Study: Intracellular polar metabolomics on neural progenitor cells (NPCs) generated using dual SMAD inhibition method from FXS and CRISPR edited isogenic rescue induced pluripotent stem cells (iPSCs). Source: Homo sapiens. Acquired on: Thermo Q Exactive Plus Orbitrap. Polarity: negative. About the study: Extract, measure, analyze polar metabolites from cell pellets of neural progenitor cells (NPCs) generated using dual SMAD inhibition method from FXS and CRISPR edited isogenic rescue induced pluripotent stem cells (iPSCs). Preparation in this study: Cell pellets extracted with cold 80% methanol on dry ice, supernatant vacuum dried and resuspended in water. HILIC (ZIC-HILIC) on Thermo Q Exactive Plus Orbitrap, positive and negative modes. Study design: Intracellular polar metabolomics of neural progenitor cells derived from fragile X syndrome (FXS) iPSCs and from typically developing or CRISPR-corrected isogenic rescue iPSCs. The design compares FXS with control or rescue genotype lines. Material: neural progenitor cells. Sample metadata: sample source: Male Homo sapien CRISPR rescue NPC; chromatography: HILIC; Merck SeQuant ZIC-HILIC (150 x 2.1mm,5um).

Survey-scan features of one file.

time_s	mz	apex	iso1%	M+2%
606	241.012	1.7e5	-	-
606	296.959	1.4e5	-	-
606	294.880	1.3e5	-	-
606	166.017	1.3e5	-	-
606	166.974	1.2e5	-	-
606	134.061	9.5e4	-	-
606	111.044	8.9e4	-	-
606	314.969	1.2e5	-	-
606	332.980	9.3e4	-	-
607	127.003	9.6e4	-	-
609	133.050	8.9e5	-	-
609	71.012	5.7e5	-	-
609	96.008	5.1e5	-	-
609	108.038	2.3e5	-	-
609	545.103	1.8e5	22	-
609	133.996	1.2e5	-	-
609	110.974	1.1e5	-	-
609	445.014	9.6e4	-	-
609	207.066	9.6e4	-	-
609	169.061	8.9e4	-	-
610	97.028	8.5e5	-	-
610	83.012	5.2e5	-	-
610	444.019	4.5e5	-	-
610	742.069	2.0e5	-	-
610	539.005	1.8e5	-	-
610	190.050	9.8e4	-	-
610	563.114	6.4e5	24	8
610	425.006	3.8e5	-	-
610	473.082	2.3e5	18	-
610	520.993	1.8e5	18	-
610	349.054	1.1e5	-	-
611	134.041	3.4e5	-	-
611	168.066	1.8e5	-	-
611	156.066	1.6e5	-	-
611	137.071	1.3e5	-	-
611	165.018	1.1e5	-	-
611	230.104	1.1e5	-	-
611	226.073	1.1e5	-	-
611	426.085	1.1e5	-	-
611	134.096	9.8e4	-	-
611	223.073	9.6e4	-	-
612	255.100	1.2e5	-	-
612	620.020	9.4e4	-	-
613	96.008	8.7e5	-	-
613	303.098	2.6e5	-	-
613	615.260	4.4e5	-	-
613	381.061	2.6e5	14	-
613	226.035	2.6e5	-	-
613	643.291	2.1e5	26	-
613	403.009	1.0e5	-	-
614	459.066	6.3e5	12	-
614	151.037	5.3e5	-	-
614	425.081	5.2e5	-	-
614	130.032	5.0e5	-	-
614	629.275	4.6e5	34	7
614	200.056	3.0e5	-	-
614	325.065	2.8e5	-	-
614	154.974	2.7e5	-	-
614	345.040	2.1e5	-	-
614	601.244	1.9e5	37	-
614	138.030	1.1e5	-	-
614	139.003	9.5e4	-	-
615	513.022	2.1e5	22	-
615	569.239	9.9e4	-	-
616	148.051	9.3e5	-	-
616	121.051	9.2e5	-	-
616	122.035	8.9e5	-	-
616	91.029	8.8e5	-	-
616	111.019	8.5e5	-	-
616	92.024	7.9e5	-	-
616	157.051	7.6e5	-	-
616	134.035	6.8e5	-	-
616	120.056	6.7e5	-	-
616	90.008	6.2e5	-	-
616	171.067	6.1e5	-	-
616	159.067	6.0e5	-	-
616	130.040	5.8e5	-	-
616	105.045	5.1e5	-	-
616	108.019	4.8e5	-	-
616	82.040	4.6e5	-	-
616	150.066	4.4e5	-	-
616	110.035	3.9e5	-	-
616	147.067	3.9e5	-	-
616	124.050	3.8e5	-	-
616	93.008	3.7e5	-	-
616	160.051	3.3e5	-	-
616	119.024	3.2e5	-	-
616	144.056	3.0e5	-	-
616	173.046	3.0e5	-	-
616	189.077	2.9e5	-	-
616	187.062	2.6e5	-	-
616	116.024	2.5e5	-	-
616	146.071	2.5e5	-	-
616	155.045	2.4e5	-	-
616	213.089	2.4e5	-	-
616	182.045	2.3e5	-	-
616	158.046	2.3e5	-	-
616	188.057	2.2e5	-	-
616	146.035	2.0e5	-	-
616	166.061	2.0e5	-	-
616	201.078	1.9e5	-	-
616	134.071	1.8e5	-	-
616	97.039	1.8e5	-	-
616	108.055	1.7e5	-	-
616	363.050	1.7e5	-	-
616	94.003	1.6e5	-	-
616	210.078	1.6e5	-	-
616	183.067	1.5e5	-	-
616	96.055	1.4e5	-	-
616	211.073	1.4e5	-	-
616	199.061	1.4e5	-	-
616	111.055	1.4e5	-	-
616	244.046	1.3e5	-	-
616	75.771	1.3e5	-	-
616	212.093	1.3e5	-	-
616	174.066	1.3e5	-	-
616	178.061	1.3e5	-	-
616	200.093	1.3e5	-	-
616	110.043	1.2e5	-	-
616	199.073	1.2e5	-	-
616	479.038	1.2e5	-	-
616	259.094	1.0e5	-	-
616	95.060	9.2e4	-	-
616	104.024	8.9e4	-	-
616	285.089	1.9e5	-	-
616	225.089	1.7e5	-	-
616	240.088	1.1e5	-	-
616	423.043	8.9e4	-	-
617	80.964	5.8e5	-	-
617	134.041	3.0e5	-	-
617	241.083	2.6e5	-	-
617	138.066	1.8e5	-	-
617	164.046	1.8e5	-	-
617	123.019	1.7e5	-	-
617	176.057	1.7e5	-	-
617	162.955	1.7e5	-	-
617	616.263	1.5e5	-	-
617	152.046	1.4e5	-	-
617	156.029	1.2e5	-	-
619	134.051	2.9e5	-	-
619	150.030	1.7e5	-	-
619	502.984	3.3e5	-	-
620	74.992	3.9e5	-	-
620	134.041	3.7e5	-	-
620	152.034	1.7e5	-	-
620	216.051	9.4e4	-	-
620	402.011	3.0e5	-	-
621	149.008	4.8e5	-	-
621	294.029	3.4e5	-	-
621	250.039	2.4e5	-	-
621	170.045	9.2e4	-	-
623	340.940	1.3e5	-	-
624	96.976	5.4e5	-	-
624	166.017	1.3e5	-	-
624	94.976	1.0e5	-	-
624	94.982	9.1e4	-	-
624	143.070	8.8e4	-	-
626	254.913	5.4e5	-	-
626	314.880	3.2e5	-	-
626	371.539	1.3e5	-	-
626	176.943	1.3e5	-	-
626	232.028	1.2e5	-	-
626	122.975	1.1e5	-	-
626	374.846	1.1e5	-	-
626	131.038	9.2e4	-	-
627	393.073	6.8e5	13	4
627	169.980	1.8e5	-	-
627	175.946	1.7e5	-	-
627	236.910	1.7e5	-	-
627	426.890	1.0e5	-	-
627	124.016	9.7e4	-	-
627	372.858	2.9e5	22	-
629	150.970	6.4e5	-	-
629	313.891	2.7e5	15	-
629	153.055	1.1e5	-	-
629	137.071	1.0e5	-	-
630	330.902	8.1e5	16	11
630	294.881	4.2e5	-	-
630	235.913	2.4e5	-	-
630	348.912	2.3e5	-	-
630	408.879	2.1e5	23	12
630	216.928	1.3e5	-	-
630	247.057	1.2e5	-	-
631	71.012	5.4e5	-	-
631	338.067	4.8e5	13	-
631	390.869	3.6e5	19	10
631	253.924	2.3e5	-	-
631	254.921	1.2e5	-	-
631	236.988	1.2e5	-	-
631	178.050	1.1e5	-	-
631	94.982	1.1e5	-	-
631	157.030	9.8e4	-	-
631	157.086	9.7e4	-	-
631	204.066	9.3e4	-	-
632	314.888	1.4e5	-	-
633	91.029	1.0e6	-	-
633	121.051	1.0e6	-	-
633	133.050	9.2e5	-	-
633	118.040	9.0e5	-	-
633	122.035	8.6e5	-	-
633	134.035	8.3e5	-	-
633	157.051	7.6e5	-	-
633	136.050	7.6e5	-	-
633	159.067	7.4e5	-	-
633	171.067	7.3e5	-	-
633	96.959	7.3e5	-	-
633	130.040	6.5e5	-	-
633	120.056	6.4e5	-	-
633	108.019	5.6e5	-	-
633	186.078	5.6e5	-	-
633	150.066	5.6e5	-	-
633	175.062	4.7e5	-	-
633	147.067	4.5e5	-	-
633	93.008	4.5e5	-	-
633	110.035	4.3e5	-	-
633	124.050	4.3e5	-	-
633	189.077	4.0e5	-	-
633	162.066	3.9e5	-	-
633	172.062	3.4e5	-	-
633	173.046	3.4e5	-	-
633	160.051	3.4e5	-	-
633	177.077	3.0e5	-	-
633	99.019	3.0e5	-	-
633	119.024	2.9e5	-	-
633	210.078	2.8e5	-	-
633	135.055	2.5e5	-	-
633	138.066	2.4e5	-	-
633	146.071	2.3e5	-	-
633	116.024	2.0e5	-	-
633	123.019	1.9e5	-	-
633	183.066	1.5e5	-	-
633	164.082	1.5e5	-	-
633	174.066	1.5e5	-	-
633	230.068	1.4e5	-	-
633	199.061	1.4e5	-	-
633	118.997	1.2e5	-	-
633	156.056	1.2e5	-	-
633	211.073	1.2e5	-	-
633	288.084	1.1e5	-	-
633	111.044	1.0e5	-	-
633	100.003	9.9e4	-	-
633	153.030	9.5e4	-	-
634	147.029	4.0e5	-	-
634	103.998	9.7e4	-	-
634	390.982	9.1e4	-	-
636	165.040	9.9e5	8	-
636	96.976	6.4e5	-	-
636	209.030	5.4e5	-	-
636	173.957	3.3e5	-	-
636	106.980	2.9e5	-	-
636	218.012	2.2e5	-	-
636	135.970	1.4e5	-	-
636	212.093	1.4e5	-	-
636	148.990	1.3e5	-	-
636	205.035	1.2e5	-	-
636	313.004	1.1e5	-	-
636	134.096	1.1e5	-	-
636	108.055	1.1e5	-	-
636	153.066	1.0e5	-	-
636	120.011	9.3e4	-	-
637	174.954	2.3e5	-	-
637	286.912	1.1e5	-	-
639	232.924	5.6e5	-	-
639	156.935	5.5e5	-	-
639	233.924	1.0e5	-	-
639	133.045	1.0e5	-	-
639	226.942	8.9e5	2	6
640	322.930	9.0e5	-	-
640	208.934	5.1e5	-	-
640	74.992	4.2e5	-	-
640	170.996	4.1e5	-	-
640	400.907	1.8e5	-	-
640	116.927	1.7e5	-	-
640	155.946	1.4e5	-	-
640	103.002	1.3e5	-	-
640	144.037	1.3e5	-	-
640	140.071	1.1e5	-	-
640	117.054	1.1e5	-	-
640	161.036	9.7e4	-	-
640	323.929	9.3e4	-	-
641	97.028	7.6e5	-	-
641	148.963	4.5e5	-	-
641	588.076	3.0e5	19	-
641	194.905	3.0e5	-	-
641	175.024	2.3e5	-	-
641	210.931	1.8e5	-	-
641	288.950	1.6e5	-	-
641	135.011	1.4e5	-	-
641	131.038	1.0e5	-	-
643	192.087	3.4e5	-	-
643	134.052	2.8e5	-	-
643	318.094	2.2e5	11	-
643	139.006	2.2e5	-	-
643	237.091	2.2e5	9	-
643	94.982	1.3e5	-	-
643	118.021	1.3e5	-	-
643	340.931	1.2e5	-	-
643	308.073	8.9e4	14	-
643	275.089	9.9e5	11	2
643	484.880	9.4e4	29	17
644	292.892	4.1e5	-	-
644	259.013	2.6e5	-	-
644	310.902	2.5e5	-	-
644	305.570	2.2e5	-	-
644	307.081	2.1e5	16	-
644	265.148	2.0e5	-	-
644	124.006	1.4e5	-	-
644	100.984	1.1e5	-	-
644	161.039	1.0e5	-	-
644	195.050	9.1e4	-	-
645	370.869	1.0e5	-	-
646	406.903	3.5e5	-	-
646	78.965	2.4e5	-	-
646	633.129	1.5e5	26	-
646	185.056	1.0e5	-	-
646	118.050	9.7e4	-	-
646	170.081	8.8e4	-	-
646	305.069	8.5e5	-	-
646	311.169	7.8e5	19	4
646	325.184	7.4e5	17	5
646	339.200	3.4e5	20	-
646	297.153	3.2e5	16	5
646	499.150	9.2e4	29	-
647	113.034	3.9e5	-	-
647	275.018	2.9e5	7	-
647	304.079	1.1e5	-	-
647	154.959	9.4e4	-	-
647	248.080	9.3e4	-	-
649	83.024	9.5e5	-	-
649	91.029	9.0e5	-	-
649	122.035	9.0e5	-	-
649	148.051	8.6e5	-	-
649	171.067	7.5e5	-	-
649	120.055	7.0e5	-	-
649	134.035	6.4e5	-	-
649	150.066	5.3e5	-	-
649	186.078	5.1e5	-	-
649	175.062	4.5e5	-	-
649	108.019	4.5e5	-	-
649	162.066	4.0e5	-	-
649	93.008	3.9e5	-	-
649	124.050	3.6e5	-	-
649	134.041	3.5e5	-	-
649	189.077	3.2e5	-	-
649	158.046	2.6e5	-	-
649	188.057	2.2e5	-	-
649	177.077	2.1e5	-	-
649	211.073	1.7e5	-	-
649	123.019	1.6e5	-	-
649	108.055	1.5e5	-	-
649	191.056	1.5e5	-	-
649	166.061	1.3e5	-	-
649	204.088	1.3e5	-	-
649	397.038	1.2e5	13	-
649	185.046	1.1e5	-	-
649	128.932	1.1e5	-	-
649	170.045	1.0e5	-	-
649	404.044	2.2e5	9	-
649	667.065	9.7e4	-	-
650	111.019	7.1e5	-	-
650	136.050	7.0e5	-	-
650	270.925	4.7e5	-	-
650	95.024	3.8e5	-	-
650	135.030	3.2e5	-	-
650	345.025	3.2e5	7	-
650	98.963	2.8e5	-	-
650	426.880	2.0e5	23	19
650	174.066	1.7e5	-	-
650	111.055	1.7e5	-	-
650	253.914	1.7e5	-	-
650	169.051	1.4e5	-	-
650	158.071	1.4e5	-	-
650	408.869	1.1e5	-	-
650	95.060	1.1e5	-	-
650	401.051	1.0e5	-	-
650	110.043	9.3e4	-	-
650	137.060	9.3e4	-	-
650	348.903	7.4e5	19	17
650	330.892	3.2e5	27	-
652	129.031	9.9e5	-	-
652	97.958	2.4e5	-	-
652	138.969	2.3e5	-	-
652	96.962	2.0e5	-	-
652	176.932	1.9e5	-	-
652	175.936	1.9e5	-	-
652	79.956	1.6e5	-	-
652	254.904	1.1e5	-	-
652	94.982	1.0e5	-	-
653	118.941	9.7e4	-	-
654	194.927	9.7e5	-	-
654	191.028	5.2e5	-	-
654	89.013	1.3e5	-	-
654	124.006	1.0e5	-	-
656	74.992	5.6e5	-	-
656	134.041	2.7e5	-	-
656	442.017	2.6e5	-	-
656	191.102	1.6e5	-	-
656	250.986	1.1e5	-	-
656	75.993	1.0e5	-	-
657	191.010	6.9e5	-	-
